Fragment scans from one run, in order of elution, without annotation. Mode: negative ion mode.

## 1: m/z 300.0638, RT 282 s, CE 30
- 113.0360(6)
- 124.0076(100)
- 140.0288(35)
- 168.0592(23)
- 196.0547(17)
- 218.0113(18)

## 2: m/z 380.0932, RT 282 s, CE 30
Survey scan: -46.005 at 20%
- 72.9919(45)
- 124.0043(100)

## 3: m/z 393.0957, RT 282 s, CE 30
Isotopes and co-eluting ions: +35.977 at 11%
- 59.0151(72)
- 61.9911(22)
- 124.0069(73)
- 169.0366(100)
- 273.0630(91)
- 333.0934(100)

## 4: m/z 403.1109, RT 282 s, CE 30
- 61.9879(11)
- 113.0260(7)
- 119.0329(10)
- 124.0044(19)
- 141.0035(5)
- 170.0479(9)
- 179.0652(3)
- 187.0430(5)
- 200.1342(10)
- 221.0698(7)
- 251.0831(33)
- 315.1216(74)
- 332.1278(38)
- 341.1139(100)
- 341.1618(13)

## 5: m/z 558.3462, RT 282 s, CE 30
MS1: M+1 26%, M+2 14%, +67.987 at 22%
- 124.0115(3)
- 267.1016(1)
- 528.3217(12)
- 528.3386(20)
- 528.3631(10)
- 558.3458(100)

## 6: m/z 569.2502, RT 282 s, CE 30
- 154.0174(100)
- 444.2432(62)

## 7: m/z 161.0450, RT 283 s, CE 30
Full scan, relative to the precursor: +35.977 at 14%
- 59.0167(100)

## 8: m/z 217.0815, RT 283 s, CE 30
- 59.0140(100)
- 156.9815(15)

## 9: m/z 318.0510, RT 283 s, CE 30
- 79.9598(6)
- 124.0078(100)
- 160.0166(4)

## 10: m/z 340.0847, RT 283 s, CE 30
- 79.9589(3)
- 124.0077(100)
- 128.0378(8)
- 188.0543(5)
- 248.9770(9)
- 292.9367(8)

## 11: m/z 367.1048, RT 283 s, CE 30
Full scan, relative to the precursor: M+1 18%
- 59.0166(1)
- 71.0140(2)
- 85.0103(2)
- 85.0295(1)
- 101.0273(1)
- 103.0242(1)
- 113.0242(9)
- 115.0230(3)
- 125.0225(2)
- 127.0204(5)
- 143.0369(2)
- 145.0320(7)
- 157.0309(7)
- 169.0307(4)
- 187.0410(10)
- 205.0518(3)
- 217.0516(7)
- 246.0704(1)
- 247.0610(29)
- 277.0746(10)
- 307.0803(22)
- 367.1047(100)

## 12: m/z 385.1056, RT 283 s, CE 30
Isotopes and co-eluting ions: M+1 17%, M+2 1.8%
- 113.0254(3)
- 124.0070(2)
- 179.0639(14)
- 221.0729(40)
- 235.0934(3)
- 250.2995(4)
- 251.0845(30)
- 281.0923(17)
- 341.1142(100)

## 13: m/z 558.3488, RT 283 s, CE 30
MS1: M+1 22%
- 124.0051(2)
- 528.3416(56)
- 558.3493(100)

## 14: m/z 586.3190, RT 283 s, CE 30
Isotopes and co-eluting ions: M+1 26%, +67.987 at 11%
- 300.1622(3)
- 542.2535(1)
- 542.2889(58)
- 586.3229(100)

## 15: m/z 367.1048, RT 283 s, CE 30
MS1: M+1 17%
- 71.0144(1)
- 85.0103(1)
- 85.0293(1)
- 89.0233(1)
- 101.0229(1)
- 113.0246(11)
- 115.0209(2)
- 125.0239(2)
- 127.0193(2)
- 145.0288(4)
- 157.0296(14)
- 169.0271(4)
- 187.0419(13)
- 205.0526(2)
- 217.0525(4)
- 247.0628(27)
- 277.0730(9)
- 307.0842(24)
- 307.1203(1)
- 367.1046(100)

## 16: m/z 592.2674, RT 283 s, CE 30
- 124.0058(23)
- 574.2996(100)

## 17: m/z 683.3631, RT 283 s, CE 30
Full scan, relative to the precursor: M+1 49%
- 124.0074(27)
- 558.3231(27)
- 558.3441(100)
- 558.4202(8)
- 683.3615(45)

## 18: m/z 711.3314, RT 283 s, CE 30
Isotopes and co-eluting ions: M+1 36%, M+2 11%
- 124.0083(7)
- 542.2918(3)
- 586.3209(100)

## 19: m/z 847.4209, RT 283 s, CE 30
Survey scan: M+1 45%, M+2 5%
- 559.1849(15)
- 577.2040(3)
- 787.3941(100)
- 787.4514(4)

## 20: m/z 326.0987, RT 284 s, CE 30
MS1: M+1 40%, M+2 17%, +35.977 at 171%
- 74.0241(9)
- 128.0346(100)
- 146.0469(29)
- 206.0030(5)

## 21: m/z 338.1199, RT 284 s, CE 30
- 59.0186(9)
- 128.0346(3)
- 158.0458(78)
- 248.9766(100)

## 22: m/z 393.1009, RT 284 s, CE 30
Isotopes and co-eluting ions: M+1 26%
- 59.0122(56)
- 124.0117(81)
- 154.0128(91)
- 187.0377(100)

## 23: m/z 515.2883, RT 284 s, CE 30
- 129.0202(19)
- 471.2509(100)
- 485.2439(46)
- 497.2775(9)
- 515.2852(38)

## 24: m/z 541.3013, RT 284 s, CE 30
- 541.2802(100)

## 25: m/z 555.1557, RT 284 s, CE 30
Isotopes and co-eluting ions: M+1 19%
- 307.0782(85)
- 367.0919(51)
- 367.1134(17)
- 375.0872(51)
- 511.2433(100)

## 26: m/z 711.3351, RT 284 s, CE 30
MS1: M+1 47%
- 586.3022(10)
- 586.3289(100)

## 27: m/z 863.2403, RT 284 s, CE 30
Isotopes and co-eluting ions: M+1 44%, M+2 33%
- 124.0043(1)
- 787.2311(10)
- 845.2368(16)
- 863.2392(100)

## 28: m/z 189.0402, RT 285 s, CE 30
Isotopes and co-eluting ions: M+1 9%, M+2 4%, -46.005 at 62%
- 59.0122(100)

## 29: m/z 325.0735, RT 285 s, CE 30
- 43.0001(52)
- 113.0254(85)
- 157.0290(100)

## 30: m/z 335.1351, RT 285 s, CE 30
- 59.0143(34)
- 71.0146(47)
- 85.0281(41)
- 112.9882(36)
- 142.9983(100)
- 174.0175(66)
- 217.0982(33)

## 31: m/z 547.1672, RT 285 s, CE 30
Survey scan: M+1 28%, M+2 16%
- 367.1029(100)

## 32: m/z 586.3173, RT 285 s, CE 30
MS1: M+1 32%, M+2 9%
- 300.1682(10)
- 542.2936(100)
- 542.3630(6)
- 568.3133(6)
- 586.3201(88)

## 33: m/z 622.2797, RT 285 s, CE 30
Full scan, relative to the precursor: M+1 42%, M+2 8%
- 586.3154(29)
- 622.2855(100)

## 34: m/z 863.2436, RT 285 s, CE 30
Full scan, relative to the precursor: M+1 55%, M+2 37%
- 622.2563(7)
- 787.2193(8)
- 845.2449(8)
- 863.2410(100)

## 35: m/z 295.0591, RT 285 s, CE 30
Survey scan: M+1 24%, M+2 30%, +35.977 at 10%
- 136.9913(5)
- 295.0631(100)

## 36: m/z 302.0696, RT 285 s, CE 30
- 59.0181(7)
- 61.9878(100)
- 128.0385(25)
- 159.0137(9)
- 160.0145(15)

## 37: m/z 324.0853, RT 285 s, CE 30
- 82.0271(30)
- 109.0310(28)
- 126.0183(100)
- 144.0275(71)

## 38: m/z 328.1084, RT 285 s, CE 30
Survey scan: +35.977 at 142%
- 46.9984(16)
- 148.0412(100)

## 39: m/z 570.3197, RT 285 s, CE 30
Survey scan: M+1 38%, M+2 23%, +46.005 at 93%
- 570.3194(100)
- 570.3445(14)

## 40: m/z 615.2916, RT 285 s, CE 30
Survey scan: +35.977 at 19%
- 536.2442(26)
- 553.2484(100)
- 597.2713(28)

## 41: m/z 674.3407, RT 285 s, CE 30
- 630.2538(14)
- 674.3406(100)

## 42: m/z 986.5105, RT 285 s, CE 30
- 986.5145(100)

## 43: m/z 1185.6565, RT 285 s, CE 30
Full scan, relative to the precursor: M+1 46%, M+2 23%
- 1185.5730(5)
- 1185.6228(31)
- 1185.6600(100)
- 1185.7075(24)

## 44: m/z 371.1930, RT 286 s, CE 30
- 129.0201(41)
- 294.1447(62)
- 341.1767(100)

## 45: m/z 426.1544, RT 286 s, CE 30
- 138.0544(30)
- 150.0556(31)
- 168.0652(100)
- 174.0426(68)

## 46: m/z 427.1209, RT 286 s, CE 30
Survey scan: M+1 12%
- 59.0158(13)
- 113.0283(4)
- 205.0533(18)
- 217.0588(25)
- 277.0771(38)
- 337.0953(100)

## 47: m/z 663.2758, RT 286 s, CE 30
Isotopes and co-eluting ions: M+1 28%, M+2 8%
- 294.1134(2)
- 334.1185(1)
- 401.1247(3)
- 418.1378(1)
- 460.1610(3)
- 504.1907(8)
- 530.2028(3)
- 531.2499(1)
- 619.2232(3)
- 619.2490(1)
- 619.2747(1)
- 619.2944(1)
- 663.2780(100)

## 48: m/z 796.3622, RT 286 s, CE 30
- 124.0073(2)
- 581.4490(9)
- 764.3472(36)
- 796.3672(100)

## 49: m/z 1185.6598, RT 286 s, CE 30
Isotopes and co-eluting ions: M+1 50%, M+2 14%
- 703.2308(1)
- 1053.9478(2)
- 1185.6674(100)

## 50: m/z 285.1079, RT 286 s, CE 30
- 59.0140(85)
- 61.9885(42)
- 85.0349(88)
- 96.0448(62)
- 99.0455(47)
- 112.0389(67)
- 114.0554(51)
- 120.9830(52)
- 140.0701(100)
- 141.0037(38)
- 162.9867(27)
- 198.9890(75)
- 205.0232(15)
- 213.0000(46)
- 241.0051(16)
- 249.0203(67)
- 249.0345(83)

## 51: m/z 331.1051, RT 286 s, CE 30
- 59.0148(20)
- 61.9899(37)
- 154.0168(10)
- 160.9864(27)
- 188.9665(7)
- 223.0366(90)
- 248.9736(58)
- 331.1078(100)

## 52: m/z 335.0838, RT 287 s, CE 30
- 57.0333(49)
- 59.0157(25)
- 61.9879(17)
- 67.0180(6)
- 71.0169(46)
- 74.0229(19)
- 85.0271(20)
- 99.0107(57)
- 111.0078(15)
- 112.9874(84)
- 115.0065(35)
- 131.0508(16)
- 142.9999(60)
- 174.0143(52)
- 174.0223(9)
- 175.0247(100)
- 186.0697(20)
- 217.0971(32)
- 275.0547(60)
- 298.9622(12)

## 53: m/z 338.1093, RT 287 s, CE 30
- 158.0456(100)
- 248.9734(72)

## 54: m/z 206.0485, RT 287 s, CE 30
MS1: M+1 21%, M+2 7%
- 42.0011(11)
- 57.0405(4)
- 59.0105(4)
- 62.9900(39)
- 71.0506(23)
- 72.0079(58)
- 84.0465(15)
- 115.0274(100)

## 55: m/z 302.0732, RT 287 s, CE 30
- 59.0135(4)
- 61.9885(100)
- 142.9966(3)
- 154.0119(3)
- 159.0104(3)
- 160.0121(4)
- 172.9567(3)
- 201.0159(4)
- 202.0223(6)

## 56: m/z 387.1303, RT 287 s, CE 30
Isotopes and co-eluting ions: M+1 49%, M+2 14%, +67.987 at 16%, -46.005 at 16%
- 59.0158(46)
- 61.9885(15)
- 72.9907(33)
- 126.0196(32)
- 141.0570(46)
- 148.0428(41)
- 154.0433(6)
- 200.0584(20)
- 207.0566(28)
- 215.0844(28)
- 238.0807(100)
- 241.1075(22)
- 272.0999(40)
- 343.1266(49)

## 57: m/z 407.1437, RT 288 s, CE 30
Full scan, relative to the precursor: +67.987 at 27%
- 41.9997(17)
- 59.0105(45)
- 59.0172(20)
- 218.1073(97)
- 259.1063(84)
- 265.1531(64)
- 286.9732(67)
- 287.0922(100)
- 287.1068(44)
- 346.9188(24)

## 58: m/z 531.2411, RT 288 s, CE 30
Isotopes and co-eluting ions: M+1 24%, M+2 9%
- 61.9907(1)
- 342.2223(8)
- 372.1794(23)
- 372.2043(5)
- 443.1976(9)
- 457.2499(7)
- 469.2084(2)
- 469.2388(2)
- 487.2014(25)
- 487.2196(41)
- 487.2547(27)
- 513.2433(2)
- 513.2568(6)
- 531.2483(100)

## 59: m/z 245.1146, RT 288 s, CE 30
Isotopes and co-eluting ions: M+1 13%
- 61.9890(59)
- 63.9948(60)
- 99.0194(100)

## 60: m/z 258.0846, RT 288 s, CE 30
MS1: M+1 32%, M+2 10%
- 116.0701(100)

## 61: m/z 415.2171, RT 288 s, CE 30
- 59.0122(17)
- 72.9939(25)
- 89.0243(59)
- 103.0498(38)
- 171.0709(15)
- 171.0828(53)
- 174.9965(10)
- 181.0959(40)
- 217.0052(44)
- 298.9901(26)
- 314.9740(39)
- 341.1854(62)
- 353.1911(14)
- 371.1896(100)

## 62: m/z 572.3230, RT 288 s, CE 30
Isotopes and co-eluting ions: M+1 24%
- 124.0433(11)
- 128.0354(11)
- 298.1423(79)
- 342.1483(36)
- 342.1664(18)
- 397.2096(29)
- 437.1988(40)
- 510.3000(71)
- 528.2769(94)
- 528.3008(100)
- 542.2894(56)
- 554.3108(34)
- 554.3318(46)

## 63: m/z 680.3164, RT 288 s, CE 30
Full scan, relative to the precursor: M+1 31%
- 350.1602(2)
- 663.3060(1)
- 680.3200(100)

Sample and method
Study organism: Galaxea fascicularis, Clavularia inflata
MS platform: ABI Sciex 6600 TripleTOF
Time: 72 h
Treatment: heat stress (33 °C)
Method: HILIC, negative mode
Material: whole coral holobiont
Sample: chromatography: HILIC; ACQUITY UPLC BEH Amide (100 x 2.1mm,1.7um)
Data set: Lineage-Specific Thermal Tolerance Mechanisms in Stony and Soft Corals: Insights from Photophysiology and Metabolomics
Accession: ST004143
